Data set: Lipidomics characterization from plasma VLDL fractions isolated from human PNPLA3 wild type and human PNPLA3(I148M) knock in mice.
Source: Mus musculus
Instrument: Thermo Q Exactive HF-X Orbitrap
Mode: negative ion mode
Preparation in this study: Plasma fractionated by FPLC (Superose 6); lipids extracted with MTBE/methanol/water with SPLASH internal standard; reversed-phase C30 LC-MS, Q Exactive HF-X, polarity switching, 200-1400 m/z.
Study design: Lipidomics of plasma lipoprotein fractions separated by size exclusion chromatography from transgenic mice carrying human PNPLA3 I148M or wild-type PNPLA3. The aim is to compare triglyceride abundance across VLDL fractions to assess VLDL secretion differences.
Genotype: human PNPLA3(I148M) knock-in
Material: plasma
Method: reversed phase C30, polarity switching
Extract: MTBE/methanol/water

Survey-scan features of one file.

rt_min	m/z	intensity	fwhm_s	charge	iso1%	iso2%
5.86	210.884	1.5e5	7	-	-	-
5.86	236.930	1.2e5	6	-	-	-
5.86	424.888	1.0e5	16	-	-	-
5.86	369.878	7.5e4	12	-	-	-
5.86	249.964	6.4e4	21	-	-	-
5.86	574.818	5.7e4	30	-	-	-
5.87	552.942	8.6e4	31	-	-	-
5.89	294.954	6.3e4	13	-	-	-
5.89	229.008	6.2e4	7	-	-	-
5.90	248.827	7.3e4	9	-	-	-
5.92	230.956	6.6e4	7	-	-	-
5.93	244.055	6.6e4	50	-	-	-
5.95	204.956	5.2e4	6	-	-	-
5.96	508.893	6.3e4	17	-	-	-
5.98	584.841	6.3e4	15	-	-	-
5.98	460.892	6.1e4	6	-	-	-
5.98	244.114	4.7e4	10	-	-	-
5.99	616.870	8.7e4	77	-	-	-
5.99	586.838	8.6e4	47	-	-	-
5.99	582.909	7.4e4	20	-	-	-
5.99	334.026	5.0e4	19	-	-	-
5.99	230.041	4.7e4	18	-	-	-
6.01	325.184	6.8e4	11	-	-	-
6.01	362.942	6.6e4	4	-	-	-
6.01	249.014	5.2e4	7	-	-	-
6.05	636.878	5.7e4	17	-	-	-
6.07	470.913	5.1e4	14	-	-	-
6.07	508.869	4.7e4	9	-	-	-
6.08	362.876	1.9e5	6	-	-	-
6.08	242.176	1.1e5	16	-	-	-
6.08	248.826	7.9e4	5	-	-	-
6.08	490.858	6.7e4	14	-	-	-
6.10	210.884	9.7e4	5	-	-	-
6.10	347.876	6.3e4	5	-	-	-
6.10	212.882	6.0e4	8	-	-	-
6.10	600.919	4.9e4	9	-	-	-
6.11	224.859	1.4e5	7	-	-	-
6.11	480.960	8.4e4	17	-	-	-
6.11	658.820	7.5e4	25	-	-	-
6.11	424.888	7.2e4	10	-	-	-
6.11	249.964	7.0e4	11	-	-	-
6.11	590.897	5.4e4	22	-	-	-
6.14	456.898	7.8e4	38	-	-	-
6.17	508.893	5.5e4	13	-	-	-
6.17	548.882	5.5e4	7	-	-	-
6.17	486.952	5.1e4	7	-	-	-
6.17	204.956	4.4e4	9	-	-	-
6.19	249.001	1.7e5	5	-	-	-
6.20	522.910	6.8e4	14	-	-	-
6.22	208.073	7.3e4	45	-	-	-
6.22	279.010	5.8e4	5	-	-	-
6.23	212.979	6.2e4	6	-	-	-
6.23	285.909	6.2e4	22	-	-	-
6.25	233.931	1.5e5	6	-	-	-
6.25	249.052	1.4e5	12	-	-	-
6.25	272.051	9.3e4	15	-	-	-
6.25	424.888	6.2e4	4	-	-	-
6.25	304.914	5.3e4	5	-	-	-
6.26	247.796	8.4e4	12	-	-	-
6.26	250.159	7.1e4	12	-	-	-
6.28	210.884	1.3e5	5	-	-	-
6.28	212.882	8.3e4	6	-	-	-
6.28	582.882	5.7e4	10	-	-	-
6.32	294.954	7.3e4	15	-	-	-
6.34	334.026	5.3e4	18	-	-	-
6.35	399.960	5.3e4	8	-	-	-
6.37	668.841	5.1e4	5	-	-	-
6.37	229.008	4.8e4	5	-	-	-
6.38	346.997	9.7e4	25	-	-	-
6.38	249.964	7.2e4	20	-	-	-
6.40	248.938	2.3e5	7	-	-	-
6.40	227.028	9.5e4	20	-	-	-
6.40	572.822	5.1e4	7	-	-	-
6.41	248.729	7.9e4	10	-	-	-
6.41	242.176	7.2e4	21	-	-	-
6.41	424.888	6.8e4	5	-	-	-
6.44	311.169	9.4e4	54	-	-	-
6.44	582.882	6.9e4	7	-	-	-
6.44	304.914	6.3e4	8	-	-	-
6.44	494.853	5.9e4	10	-	-	-
6.50	544.847	6.9e4	12	-	-	-
6.50	212.979	5.4e4	9	-	-	-
6.51	467.948	5.9e4	12	-	-	-
6.53	623.864	7.2e4	10	-	-	-
6.54	610.843	1.3e5	73	-	-	-
6.56	638.813	1.1e5	17	-	-	-
6.56	201.099	7.0e4	38	-	-	-
6.56	548.948	6.8e4	25	-	-	-
6.56	359.108	6.0e4	17	-	-	-
6.56	686.791	4.8e4	7	-	-	-
6.57	590.898	1.1e5	74	-	-	-
6.57	472.911	5.7e4	19	-	-	-
6.57	566.892	5.7e4	15	-	-	-
6.59	670.839	9.1e4	74	-	-	-
6.59	250.159	9.0e4	26	-	-	-
6.59	554.939	8.8e4	38	-	-	-
6.59	838.948	7.7e4	12	-	-	-
6.59	470.913	7.4e4	10	-	-	-
6.60	247.796	9.2e4	18	-	-	-
6.60	372.114	6.0e4	15	-	-	-
6.62	500.907	1.2e5	97	-	-	-
6.62	248.827	8.3e4	10	-	-	-
6.62	564.896	4.4e4	10	-	-	-
6.63	514.922	1.0e5	53	-	-	-
6.63	598.922	7.2e4	13	-	-	-
6.65	542.853	1.0e5	83	-	-	-
6.65	354.302	9.3e4	5	-	-	-
6.65	490.859	8.3e4	84	-	-	-
6.65	574.818	5.5e4	5	-	-	-
6.65	519.919	4.8e4	8	-	-	-
6.66	325.184	1.1e5	39	-	-	-
6.68	600.919	6.5e4	27	-	-	-
6.68	294.954	6.4e4	7	-	-	-
6.69	550.880	1.9e5	87	-	-	-
6.71	652.829	1.8e5	100	-	-	-
6.71	540.834	6.2e4	7	-	-	-
6.71	301.526	6.1e4	19	-	-	-
6.71	619.870	5.8e4	13	-	-	-
6.72	249.964	1.1e5	11	-	-	-
6.72	458.895	1.1e5	44	-	-	-
6.72	540.924	8.8e4	75	-	-	-
6.72	415.925	5.5e4	4	-	-	-
6.74	536.929	1.8e5	77	-	-	-
6.74	248.936	1.3e5	5	-	-	-
6.74	226.966	1.1e5	85	-	-	-
6.74	248.826	8.0e4	5	-	-	-
6.74	660.818	5.4e4	17	-	-	-
6.75	520.912	2.3e5	125	-	-	-
6.75	227.028	5.9e4	15	-	-	-
6.75	229.008	5.8e4	5	-	-	-
6.75	403.093	5.4e4	18	-	-	-
6.77	584.841	8.8e4	37	-	-	-
6.77	548.883	7.6e4	49	-	-	-
6.77	553.880	6.3e4	5	-	-	-
6.78	468.942	2.0e5	69	-	-	-
6.78	470.939	1.8e5	90	-	-	-
6.78	572.822	8.5e4	20	-	-	-
6.78	212.988	5.8e4	11	-	-	-
6.78	504.877	5.0e4	5	-	-	-
6.80	492.856	1.1e5	74	-	-	-
6.80	316.961	6.2e4	7	-	-	-
6.80	532.931	6.1e4	17	-	-	-
6.80	650.832	5.7e4	19	-	-	-
6.81	536.864	1.5e5	85	-	-	-
6.81	466.945	1.0e5	77	-	-	-
6.81	508.869	5.9e4	32	-	-	-
6.83	586.838	1.2e5	50	-	-	-
6.83	242.177	6.5e4	9	-	-	-
6.83	686.790	6.4e4	10	-	-	-
6.84	212.965	5.6e4	4	-	-	-
6.86	632.884	1.0e5	84	-	-	-
6.86	208.073	8.1e4	33	-	-	-
6.86	590.832	7.1e4	9	-	-	-
6.86	623.864	6.8e4	17	-	-	-
6.87	568.893	1.6e5	85	-	-	-
6.87	249.964	9.6e4	9	-	-	-
6.87	372.114	8.4e4	104	-	-	-
6.87	582.883	6.3e4	25	-	-	-
6.87	504.877	5.3e4	22	-	-	-
6.89	472.936	1.4e5	10	-	-	-
6.89	456.898	1.0e5	78	-	-	-
6.89	666.846	9.2e4	22	-	-	-
6.89	522.911	8.4e4	13	-	-	-
6.89	470.913	7.1e4	36	-	-	-
6.90	506.897	2.1e5	71	-	-	-
6.90	248.937	2.0e5	12	-	-	-
6.90	480.961	7.9e4	26	-	-	-
6.90	598.922	6.5e4	5	-	-	-
6.90	688.958	5.4e4	11	-	-	-
6.91	249.009	1.7e5	13	-	-	-
6.91	508.893	9.0e4	73	-	-	-
6.95	249.120	9.6e4	12	-	-	-
6.95	227.028	6.3e4	7	-	-	-
6.96	256.955	8.0e4	10	-	-	-
6.96	460.892	7.7e4	46	-	-	-
6.96	503.907	7.4e4	7	-	-	-
6.96	570.825	6.2e4	9	-	-	-
6.96	609.849	6.1e4	6	-	-	-
6.98	552.877	2.3e5	77	-	-	-
6.98	574.885	2.1e5	82	-	-	-
6.98	482.958	1.5e5	36	-	-	-
6.98	762.603	1.3e5	7	-	-	-
6.98	249.964	9.3e4	4	-	-	-
6.98	619.870	6.9e4	7	-	-	-
6.98	692.782	6.7e4	22	-	-	-
6.98	744.599	6.4e4	9	-	-	-
6.99	359.108	8.8e4	30	-	-	-
6.99	544.849	5.3e4	15	-	-	-
7.01	230.041	6.0e4	9	-	-	-
7.02	201.099	5.5e4	10	-	-	-
7.04	640.810	1.4e5	90	-	-	-
7.04	224.857	1.3e5	42	-	-	-
7.04	668.843	1.1e5	37	-	-	-
7.04	250.159	9.6e4	52	-	-	-
7.04	248.730	8.7e4	30	-	-	-
7.04	249.964	8.4e4	4	-	-	-
7.05	299.098	8.6e4	9	-	-	-
7.05	236.930	6.5e4	19	-	-	-
7.05	548.948	6.4e4	10	-	-	-
7.05	763.606	5.5e4	11	-	-	-
7.07	538.927	1.8e5	67	-	-	-
7.07	576.883	1.1e5	15	-	-	-
7.08	585.910	5.4e4	9	-	-	-
7.10	514.894	1.0e5	67	-	-	-
7.10	362.942	8.8e4	19	-	-	-
7.10	200.919	5.4e4	12	-	-	-
7.11	494.853	7.1e4	22	-	-	-
7.11	650.833	4.4e4	12	-	-	-
7.12	249.964	8.7e4	6	-	-	-
7.12	572.822	6.1e4	12	-	-	-
7.14	244.114	8.7e4	66	-	-	-
7.15	690.784	9.9e4	86	-	-	-
7.15	301.525	5.6e4	24	-	-	-
7.15	367.135	5.4e4	11	-	-	-
7.15	519.919	4.9e4	8	-	-	-
7.17	655.830	4.4e4	7	-	-	-
7.19	249.119	1.0e5	12	-	-	-
7.19	467.948	7.1e4	6	-	-	-
7.19	600.919	6.8e4	22	-	-	-
7.19	508.870	5.5e4	15	-	-	-
7.19	660.818	4.4e4	11	-	-	-
7.20	256.955	7.1e4	16	-	-	-
7.20	330.112	4.9e4	6	-	-	-
7.22	582.909	1.6e5	70	-	-	-
7.22	224.860	1.2e5	24	-	-	-
7.22	343.124	6.2e4	10	-	-	-
7.23	540.858	1.5e5	87	-	-	-
7.23	688.788	1.0e5	28	-	-	-
7.23	346.997	8.4e4	39	-	-	-
7.23	229.008	4.4e4	11	-	-	-
7.24	554.874	1.7e5	88	-	-	-
7.24	642.807	1.4e5	95	-	-	-
7.24	616.871	1.2e5	31	-	-	-
7.24	548.948	6.7e4	16	-	-	-
7.26	301.530	4.7e4	7	-	-	-
7.27	814.602	1.7e5	21	1	36	-
7.27	484.955	1.4e5	77	-	-	-
7.27	658.820	1.3e5	56	-	-	-
7.27	588.835	1.1e5	65	-	-	-
7.27	534.931	1.0e5	71	-	-	-
7.27	644.804	8.5e4	32	-	-	-
7.27	737.581	6.9e4	12	-	-	-
7.27	763.605	5.9e4	6	-	-	-
7.29	249.964	1.1e5	23	-	-	-
7.29	621.868	9.6e4	76	-	-	-
7.29	503.907	6.3e4	6	-	-	-
7.29	598.922	6.0e4	24	-	-	-
7.30	556.871	9.1e4	35	-	-	-
7.32	550.945	1.6e5	23	-	-	-
7.32	602.854	1.1e5	13	-	-	-
7.32	414.985	7.2e4	7	-	-	-
7.32	474.908	5.9e4	5	-	-	-
7.33	793.630	1.0e5	84	-	-	-
7.33	571.894	7.1e4	4	-	-	-
7.33	362.941	6.8e4	30	-	-	-
7.33	607.852	6.7e4	24	-	-	-
7.33	248.928	5.4e4	7	-	-	-
7.35	247.796	9.9e4	43	-	-	-
7.35	480.961	6.4e4	15	-	-	-
7.36	248.730	1.0e5	15	-	-	-
7.36	243.060	9.8e4	54	-	-	-
7.36	585.910	7.6e4	11	-	-	-
7.36	619.870	6.7e4	7	-	-	-
7.38	554.939	8.2e4	44	-	-	-
7.38	590.833	5.6e4	4	-	-	-
7.39	267.068	7.3e4	21	-	-	-
7.41	538.861	1.7e5	123	-	-	-
7.41	636.878	9.8e4	29	-	-	-
7.41	486.952	8.8e4	61	-	-	-
7.41	506.872	7.9e4	80	-	-	-
7.41	715.613	6.1e4	12	-	-	-
7.41	623.865	5.5e4	6	-	-	-
7.42	656.823	2.1e5	88	-	-	-
7.42	576.882	1.1e5	23	-	-	-
7.42	587.907	9.8e4	59	-	-	-
7.42	572.822	7.0e4	17	-	-	-
7.42	655.830	6.3e4	15	-	-	-
7.44	330.112	8.5e4	9	-	-	-
7.44	285.909	6.7e4	12	-	-	-
7.44	538.839	5.6e4	4	-	-	-
7.44	566.894	5.3e4	11	-	-	-
7.45	224.858	1.4e5	26	-	-	-
7.45	294.954	7.8e4	14	-	-	-
7.45	600.919	7.1e4	9	-	-	-
7.45	838.949	6.2e4	28	-	-	-
7.47	571.893	6.7e4	6	-	-	-
7.48	564.895	6.0e4	7	-	-	-
7.49	634.881	1.3e5	11	-	-	-
7.49	367.135	6.3e4	12	-	-	-
7.49	660.817	4.3e4	5	-	-	-
7.51	552.943	1.4e5	51	-	-	-
7.51	590.832	8.0e4	11	-	-	-
7.52	262.990	8.8e4	100	-	-	-
7.52	343.124	7.2e4	30	-	-	-
7.52	230.041	7.1e4	8	-	-	-
7.54	624.859	1.7e5	75	-	-	-
7.55	242.176	9.6e4	56	-	-	-
7.55	609.849	7.2e4	7	-	-	-
7.55	244.114	6.3e4	21	-	-	-
7.55	245.989	5.5e4	11	-	-	-
7.57	650.832	7.1e4	12	-	-	-
7.58	735.583	1.6e5	30	1	62	42
7.58	352.854	9.3e4	4	-	-	-
7.58	236.930	9.0e4	19	-	-	-
7.58	294.954	9.0e4	4	-	-	-
7.58	256.955	8.9e4	11	-	-	-
7.58	325.184	7.8e4	28	-	-	-
7.58	299.098	6.3e4	9	-	-	-
7.58	362.876	5.6e4	6	-	-	-
7.58	467.948	5.4e4	8	-	-	-
7.60	346.998	1.0e5	11	-	-	-
7.60	472.912	7.3e4	52	-	-	-
7.60	612.839	6.0e4	10	-	-	-
7.60	574.820	5.9e4	6	-	-	-
7.61	212.965	8.3e4	53	-	-	-
7.61	414.985	6.2e4	10	-	-	-
7.63	582.882	6.4e4	9	-	-	-
7.64	727.649	6.7e4	32	-	-	-
7.64	589.904	5.5e4	5	-	-	-
7.66	248.831	1.1e5	34	-	-	-
7.66	330.112	1.1e5	20	-	-	-
7.66	762.602	1.0e5	28	-	-	-
7.66	460.892	6.7e4	18	-	-	-
7.67	249.964	9.9e4	19	-	-	-
7.67	248.730	8.2e4	7	-	-	-
7.69	743.596	1.3e5	25	-	-	-
7.69	253.145	6.1e4	16	-	-	-
7.70	201.099	8.3e4	76	-	-	-
7.70	548.883	6.9e4	28	-	-	-
7.70	566.893	6.0e4	4	-	-	-
7.70	587.906	5.8e4	9	-	-	-
7.70	570.825	5.0e4	8	-	-	-
7.73	248.827	9.8e4	7	-	-	-
7.73	384.948	6.8e4	13	-	-	-
7.74	508.894	5.2e4	4	-	-	-
7.76	334.026	5.7e4	15	-	-	-
7.80	208.073	7.3e4	25	-	-	-
7.80	582.882	7.0e4	4	-	-	-
7.80	494.853	4.6e4	4	-	-	-
7.82	294.954	1.0e5	19	-	-	-
7.85	249.964	8.5e4	6	-	-	-
7.85	393.944	5.8e4	13	-	-	-
7.86	688.788	7.7e4	35	-	-	-
7.86	230.041	7.6e4	7	-	-	-
7.89	253.145	5.0e4	10	-	-	-
7.91	248.729	7.5e4	13	-	-	-
7.91	584.841	5.5e4	12	-	-	-
7.91	362.876	5.0e4	5	-	-	-
7.91	506.872	5.0e4	6	-	-	-
7.92	219.098	8.5e4	90	-	-	-
7.92	301.527	6.3e4	5	-	-	-
7.92	623.865	6.2e4	13	-	-	-
7.92	490.858	5.0e4	7	-	-	-
7.92	231.048	4.5e4	11	-	-	-
7.94	249.964	9.6e4	8	-	-	-
7.94	325.184	8.6e4	11	-	-	-
7.94	638.813	8.0e4	16	-	-	-
7.94	227.028	6.8e4	19	-	-	-
7.95	542.854	7.0e4	9	-	-	-
7.95	367.136	4.6e4	5	-	-	-
7.97	362.942	7.7e4	14	-	-	-
7.97	299.098	7.0e4	16	-	-	-
7.98	249.119	1.0e5	11	-	-	-
7.98	514.921	7.4e4	11	-	-	-
8.00	540.924	6.7e4	11	-	-	-
8.00	384.948	5.0e4	6	-	-	-
8.03	343.124	6.3e4	9	-	-	-
8.03	334.027	5.4e4	9	-	-	-
8.03	443.151	5.0e4	8	-	-	-
8.04	247.796	9.6e4	53	-	-	-
8.04	249.964	7.0e4	4	-	-	-
8.04	230.041	5.4e4	10	-	-	-
8.07	562.874	1.3e5	14	-	-	-
8.07	396.892	5.5e4	11	-	-	-
8.08	250.980	8.8e4	57	-	-	-
8.08	571.894	5.4e4	9	-	-	-
8.10	299.098	9.9e4	5	-	-	-
8.10	249.964	7.2e4	4	-	-	-
8.10	548.948	4.2e4	4	-	-	-
8.11	670.839	6.2e4	8	-	-	-
8.11	279.010	5.7e4	9	-	-	-
8.11	582.882	5.1e4	9	-	-	-
8.13	248.827	1.1e5	16	-	-	-
8.13	353.955	8.8e4	193	-	-	-
8.14	236.930	8.1e4	18	-	-	-
8.16	403.093	6.0e4	5	-	-	-
8.17	249.964	8.7e4	6	-	-	-
8.17	573.892	6.0e4	8	-	-	-
8.19	294.954	6.9e4	16	-	-	-
8.20	472.936	8.2e4	48	-	-	-
8.20	636.878	6.2e4	7	-	-	-
8.20	492.856	5.7e4	11	-	-	-
8.22	253.145	8.2e4	11	-	-	-
8.22	632.885	5.4e4	16	-	-	-
8.25	330.112	9.2e4	13	-	-	-
8.26	249.964	8.3e4	6	-	-	-
8.26	576.883	7.2e4	16	-	-	-
8.26	248.932	5.6e4	9	-	-	-
8.28	243.060	9.0e4	19	-	-	-
8.28	743.595	9.0e4	17	-	-	-
